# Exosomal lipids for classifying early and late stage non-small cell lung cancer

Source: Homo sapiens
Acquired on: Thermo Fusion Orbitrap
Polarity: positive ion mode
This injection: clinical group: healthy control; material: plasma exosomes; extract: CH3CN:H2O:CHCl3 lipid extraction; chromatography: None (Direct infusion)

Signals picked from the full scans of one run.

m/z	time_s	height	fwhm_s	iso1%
586.438	523	1.6e5	48	-
362.799	523	1.6e5	43	-
223.133	523	1.6e5	91	-
558.312	523	1.4e5	38	-
904.745	528	1.7e5	70	-
761.588	539	1.4e6	27	-
879.820	545	7.5e5	22	-
173.449	545	4.4e5	54	-
241.143	545	1.5e5	32	-
599.397	545	1.3e5	48	-
573.440	550	1.6e5	54	-
883.772	550	1.5e5	108	-
610.328	555	1.9e5	38	-
291.195	566	1.5e5	27	-
789.618	571	3.5e5	32	-
724.506	577	1.7e5	38	-
584.452	577	1.7e5	48	-
488.301	577	1.4e5	65	-
389.257	582	9.1e5	22	-
394.257	588	1.7e5	43	-
698.541	588	1.6e5	27	-
735.573	588	1.4e5	38	-
674.672	593	1.6e5	65	-
410.472	593	1.4e5	70	-
752.623	593	1.3e5	43	-
761.588	598	1.6e6	75	-
822.754	598	1.2e6	59	-
653.415	598	1.9e5	226	-
602.375	598	1.6e5	27	-
558.312	604	1.9e5	65	-
399.251	609	1.0e6	48	-
879.820	609	7.8e5	65	-
902.829	609	1.7e5	118	-
